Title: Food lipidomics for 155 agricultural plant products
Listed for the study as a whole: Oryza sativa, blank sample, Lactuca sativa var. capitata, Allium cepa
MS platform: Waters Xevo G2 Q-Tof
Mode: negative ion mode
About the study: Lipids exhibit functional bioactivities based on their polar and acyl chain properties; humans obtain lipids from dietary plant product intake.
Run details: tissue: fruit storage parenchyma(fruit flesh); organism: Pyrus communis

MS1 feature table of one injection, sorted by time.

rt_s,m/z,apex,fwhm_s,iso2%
553,130.039,1.2e2,2,-
553,146.965,4.1e2,4,-
553,195.810,2.7e2,2,-
553,197.807,2.7e2,2,-
553,134.898,1.6e2,2,-
554,142.882,3.3e2,3,-
554,119.030,1.6e2,2,-
554,121.039,1.5e2,3,-
554,197.910,1.4e2,1,-
554,299.205,4.9e2,2,-
554,320.717,4.3e2,4,-
555,692.439,1.6e2,7,-
555,322.714,4.1e2,2,-
555,697.480,2.7e2,3,-
555,693.445,2.2e2,2,-
556,109.037,2.8e2,1,-
556,106.040,2.7e2,1,-
556,148.053,1.3e2,3,-
556,123.058,2.7e2,3,-
556,758.471,1.2e2,1,-
556,695.458,3.4e2,3,-
556,691.443,3.0e2,2,-
556,121.040,2.0e2,1,-
557,288.759,2.4e2,2,-
557,243.959,1.9e2,1,-
557,148.049,1.7e2,2,-
557,324.711,2.0e2,4,-
557,754.452,1.6e2,2,-
558,101.932,1.9e2,2,-
558,139.008,3.9e2,1,-
558,322.709,2.4e2,2,-
559,669.458,3.3e2,2,-
559,146.966,2.9e2,2,-
559,692.445,1.6e2,1,-
559,293.177,1.5e2,2,-
559,187.939,3.0e2,1,-
559,142.884,2.3e2,7,-
559,121.041,1.3e2,2,-
559,182.835,2.8e2,1,-
560,318.723,1.9e2,3,-
560,696.462,1.6e2,2,-
560,144.881,4.7e2,3,-
560,221.843,3.1e2,2,-
560,216.879,2.0e2,2,-
560,142.881,1.9e2,3,-
561,197.807,2.7e2,3,-
561,670.455,2.7e2,5,-
561,106.043,2.0e2,2,-
561,127.051,1.2e2,3,-
561,219.848,3.0e2,4,-
561,695.467,3.2e2,4,-
561,199.808,1.8e2,1,-
562,671.467,3.4e2,6,-
562,257.821,2.4e2,2,-
563,320.716,4.3e2,7,-
563,243.905,4.3e2,1,-
563,134.033,2.4e2,4,-
564,144.884,2.8e2,2,-
564,300.208,2.2e2,3,-
564,197.808,3.9e2,3,-
564,134.038,1.1e2,2,-
564,122.031,1.9e2,1,-
565,219.847,4.2e2,4,-
565,187.944,2.4e2,3,-
565,697.477,1.8e2,5,-
565,133.016,2.2e2,3,-
566,146.965,4.3e2,1,-
566,134.894,1.5e2,2,-
566,691.454,3.5e2,2,-
566,692.432,1.9e2,4,-
567,133.014,2.8e2,3,-
567,322.714,3.7e2,2,-
567,197.806,3.6e2,1,-
567,162.842,1.7e2,2,-
567,169.877,1.3e2,3,-
567,671.469,4.9e2,1,-
567,182.835,1.9e2,1,-
567,299.205,5.0e2,3,-
567,324.716,2.5e2,1,-
568,142.884,3.7e2,3,-
568,106.040,1.6e2,2,-
568,136.051,1.3e2,1,-
568,243.902,2.1e2,2,-
568,691.439,3.0e2,1,-
568,134.034,2.2e2,1,-
568,138.017,1.3e2,2,-
569,693.457,2.0e2,2,-
570,695.464,4.5e2,3,-
570,754.445,1.7e2,1,-
571,144.883,3.8e2,3,-
571,670.461,2.0e2,4,-
571,133.013,3.1e2,2,-
571,693.429,2.5e2,2,-
571,120.058,1.6e2,2,-
571,255.826,1.3e2,2,-
572,182.862,1.5e2,3,-
572,124.049,1.6e2,1,-
573,136.053,3.1e2,1,-
573,697.472,2.2e2,3,-
573,123.057,1.8e2,3,-
573,322.718,2.6e2,3,-
573,148.055,1.4e2,1,-
574,219.848,3.1e2,3,-
574,146.969,3.1e2,1,-
574,133.017,1.2e2,4,-
574,137.007,2.3e2,1,-
575,693.455,3.3e2,2,-
575,148.048,1.4e2,3,-
575,195.811,2.6e2,5,-
575,485.288,1.3e2,3,-
575,320.715,4.3e2,4,-
575,672.462,1.8e2,1,-
575,162.892,1.7e2,3,-
576,119.947,1.5e2,6,-
576,692.443,2.2e2,4,-
577,146.967,4.1e2,3,-
577,221.844,2.1e2,4,-
577,159.889,1.4e2,3,-
577,142.881,4.8e2,4,-
577,299.202,5.0e2,2,-
577,101.934,1.2e2,2,-
578,694.456,1.5e2,2,-
578,696.472,2.9e2,5,-
578,204.940,1.3e2,1,-
578,133.012,2.9e2,4,-
579,324.712,2.7e2,3,-
579,134.896,1.7e2,1,-
579,137.009,1.3e2,2,-
579,221.840,3.9e2,2,-
579,122.037,1.3e2,4,-
579,138.021,1.7e2,1,-
580,123.058,2.8e2,1,-
580,697.469,2.6e2,2,-
580,286.756,1.8e2,2,-
580,199.807,1.4e2,2,-
580,692.437,1.6e2,3,-
581,144.922,2.1e2,1,-
581,693.457,1.2e2,3,-
581,119.029,1.3e2,2,-
581,672.459,1.3e2,3,-
581,691.430,4.2e2,4,-
581,695.468,3.3e2,2,-
581,344.194,2.6e2,2,-
583,671.460,2.3e2,3,-
583,320.716,3.9e2,5,-
583,195.814,3.8e2,2,-
583,146.963,3.2e2,1,-
583,159.975,1.9e2,3,-
583,107.023,1.3e2,1,-
584,139.011,1.7e2,2,-
584,142.881,2.8e2,3,-
584,696.472,2.6e2,1,-
584,221.843,2.2e2,3,-
584,199.809,1.8e2,2,-
585,187.945,2.4e2,2,-
585,322.711,4.5e2,3,-
585,671.474,2.2e2,2,-
586,691.440,3.1e2,2,-
586,693.461,2.1e2,2,-
586,133.015,2.4e2,8,-
586,219.847,4.8e2,3,-
586,142.885,3.2e2,3,-
586,138.024,1.7e2,3,-
587,670.455,2.1e2,3,-
587,243.900,2.4e2,1,-
587,144.878,2.9e2,2,-
587,169.875,1.3e2,4,-
588,195.809,2.9e2,3,-
588,299.204,4.8e2,3,-
588,694.452,1.9e2,3,-
588,174.861,1.7e2,2,-
588,146.966,3.8e2,8,-
588,696.484,2.2e2,2,-
588,300.212,1.3e2,1,-
589,322.721,2.8e2,2,-
589,133.015,2.2e2,2,-
589,754.429,1.4e2,1,-
589,123.055,1.8e2,3,-
589,159.976,4.1e2,2,-
589,485.276,2.1e2,1,-
589,243.957,1.4e2,3,-
590,691.432,4.5e2,3,-
590,671.463,2.5e2,4,-
590,324.711,1.8e2,2,-
591,110.034,3.3e2,1,-
591,157.930,2.0e2,2,-
591,134.035,1.6e2,1,-
591,124.052,1.4e2,2,-
591,300.204,1.2e2,2,-
592,138.023,1.6e2,2,-
592,133.010,2.3e2,3,-
592,197.817,3.7e2,2,-
592,107.023,1.3e2,7,-
592,288.759,2.1e2,2,-
593,142.885,3.2e2,2,-
593,157.927,3.8e2,2,-
593,219.845,3.2e2,3,-
593,691.446,3.8e2,4,-
593,195.810,2.3e2,4,-
594,144.881,4.5e2,2,-
594,120.057,1.3e2,4,-
594,693.453,1.6e2,3,-
594,139.005,1.2e2,1,-
595,197.810,3.3e2,1,-
595,697.477,2.6e2,3,-
595,148.053,1.6e2,2,-
595,182.838,1.6e2,1,-
595,669.455,5.2e2,1,-
595,300.206,2.2e2,2,-
595,142.880,2.0e2,1,-
595,110.033,1.8e2,2,-
595,257.821,1.6e2,2,-
596,221.845,2.7e2,2,-
596,693.458,1.7e2,2,-
596,219.850,3.4e2,4,-
596,146.970,2.2e2,2,-
596,698.482,1.5e2,1,-
597,124.988,2.4e2,2,-
597,133.018,2.3e2,2,-
597,142.884,2.0e2,2,-
597,162.896,1.9e2,2,-
597,119.025,2.5e2,2,-
597,146.880,1.2e2,2,-
597,144.883,4.8e2,2,-
597,130.042,1.5e2,2,-
598,187.944,1.9e2,3,-
598,691.436,3.5e2,2,-
598,134.895,3.1e2,1,-
598,671.468,2.9e2,1,-
598,127.049,1.8e2,1,-
598,695.462,3.8e2,2,-
599,322.715,4.2e2,5,-
599,754.422,1.6e2,1,-
599,199.805,1.2e2,3,-
599,219.847,3.4e2,2,-
599,159.978,1.7e2,1,-
600,693.454,2.6e2,1,-
600,160.890,1.3e2,2,-
600,197.811,3.8e2,5,-
600,195.812,2.5e2,2,-
600,106.041,1.7e2,2,-
600,485.283,1.4e2,1,-
600,344.184,1.2e2,3,-
600,146.966,3.6e2,1,-
600,123.058,1.9e2,2,-
600,180.860,1.8e2,3,-
600,101.937,1.6e2,1,-
601,187.941,1.8e2,3,-
601,318.716,1.4e2,2,-
601,299.206,4.5e2,3,-
602,182.842,1.7e2,2,-
602,101.933,1.8e2,2,-
602,691.436,3.6e2,5,-
602,195.811,2.4e2,1,-
602,146.882,1.3e2,2,-
602,121.040,1.5e2,2,-
603,148.053,1.4e2,4,-
603,179.857,1.3e2,3,-
603,671.475,1.7e2,2,-
604,243.951,1.2e2,2,-
604,694.459,1.5e2,2,-
604,669.446,3.7e2,2,-
604,106.039,1.4e2,3,-
604,137.008,1.6e2,3,-
605,123.057,1.6e2,3,-
605,265.145,1.5e2,2,-
605,670.450,2.0e2,2,-
605,199.806,2.4e2,2,-
605,257.821,1.5e2,2,-
605,697.480,1.5e2,2,-
605,693.442,3.0e2,1,-
605,180.862,1.6e2,2,-
605,696.463,1.2e2,3,-
606,139.007,1.2e2,2,-
606,691.432,3.8e2,4,-
606,669.457,4.4e2,3,-
606,159.973,2.9e2,1,-
606,182.837,2.2e2,2,-
607,146.965,2.7e2,1,-
607,177.862,1.6e2,3,-
607,691.447,3.5e2,5,-
607,133.013,2.7e2,2,-
607,148.048,1.3e2,1,-
608,243.907,1.9e2,2,-
608,199.808,2.0e2,2,-
608,137.033,2.0e2,2,-
608,754.435,1.8e2,2,-
608,261.898,1.3e2,1,-
608,144.884,1.7e2,2,-
609,157.931,1.9e2,1,-
609,134.895,1.2e2,2,-
609,669.450,3.4e2,4,-
609,697.479,2.1e2,2,-
609,142.885,2.0e2,2,-
609,142.881,3.6e2,6,-
609,670.443,3.3e2,2,-
609,199.803,2.3e2,2,-
609,137.010,1.9e2,2,-
610,320.710,2.7e2,2,-
610,243.902,1.4e2,2,-
610,187.940,2.6e2,1,-
610,127.050,1.2e2,3,-
610,231.928,1.2e2,2,-
610,106.037,1.7e2,4,-
611,107.024,2.0e2,1,-
611,157.049,1.8e2,2,-
611,695.469,3.6e2,3,-
611,320.719,3.4e2,3,-
611,673.472,1.3e2,2,-
611,195.810,4.2e2,1,-
611,430.618,1.8e2,2,-
612,219.849,2.5e2,4,-
612,120.062,4.7e2,2,-
612,693.449,4.4e2,2,-
612,322.713,4.2e2,5,-
612,187.944,2.3e2,2,-
612,182.841,1.4e2,4,-
612,219.844,2.8e2,3,-
613,299.205,4.9e2,3,-
613,133.014,2.1e2,2,-
613,257.819,2.2e2,2,-
613,670.445,1.7e2,2,-
613,121.040,1.4e2,2,-
613,146.966,3.8e2,4,-
613,106.040,2.5e2,1,-
613,318.714,2.2e2,2,-
614,320.719,4.5e2,3,-
614,201.953,1.2e2,2,-
614,134.897,1.4e2,1,-
614,691.431,2.9e2,3,-
614,133.019,1.8e2,2,-
615,109.038,3.8e2,2,-
615,180.865,3.3e2,2,-
615,130.038,1.6e2,2,-
615,219.849,2.8e2,2,-
615,157.931,2.2e2,2,-
615,107.024,3.1e2,1,-
615,221.842,2.4e2,3,-
615,430.633,2.0e2,2,-
616,144.882,4.4e2,3,-
616,159.981,2.4e2,2,-
616,219.842,2.1e2,2,-
616,697.475,1.7e2,1,-
616,199.802,1.1e2,1,-
616,670.463,2.2e2,2,-
616,324.719,1.6e2,2,-
616,137.007,1.4e2,1,-
616,119.946,1.3e2,2,-
617,133.007,4.8e2,2,-
617,243.902,2.1e2,4,-
617,187.937,2.0e2,3,-
617,245.943,1.4e2,2,-
617,133.017,1.9e2,3,-
617,200.860,2.0e2,2,-
618,142.879,2.7e2,2,-
618,106.039,1.5e2,3,-
618,134.035,1.2e2,2,-
618,299.206,5.0e2,3,-
618,137.033,2.0e2,2,-
618,197.803,1.6e2,2,-
619,197.809,3.9e2,4,-
619,182.840,1.4e2,2,-
619,121.030,1.1e2,3,-
619,195.814,3.0e2,2,-
619,320.714,2.3e2,2,-
619,146.969,3.1e2,2,-
620,255.823,2.6e2,1,-
620,189.862,2.5e2,2,-
620,231.935,1.6e2,1,-
620,320.716,3.8e2,6,-
620,144.883,2.9e2,3,-
621,137.011,1.6e2,2,-
621,219.850,2.8e2,3,-
621,138.021,2.5e2,2,-
622,669.447,4.0e2,1,-
622,101.934,3.0e2,2,-
622,199.805,1.5e2,5,-
622,106.041,1.4e2,3,-
622,243.949,1.2e2,3,-
622,195.810,2.9e2,1,-
622,201.957,1.4e2,1,-
622,219.840,3.0e2,1,-
622,691.439,4.8e2,1,-
622,257.822,1.8e2,3,-
623,197.805,2.1e2,3,-
623,243.901,2.2e2,2,-
623,123.056,1.9e2,6,-
624,106.037,2.1e2,2,-
624,142.888,1.6e2,4,-
624,159.972,1.2e2,3,-
625,695.467,3.4e2,3,-
625,286.752,2.9e2,3,-
625,697.473,1.9e2,2,-
625,144.881,3.9e2,3,-
626,692.440,1.8e2,4,-
626,107.027,1.8e2,2,-
626,219.846,1.9e2,2,-
626,693.449,1.4e2,4,-
626,133.013,3.6e2,1,-
627,693.457,1.9e2,2,-
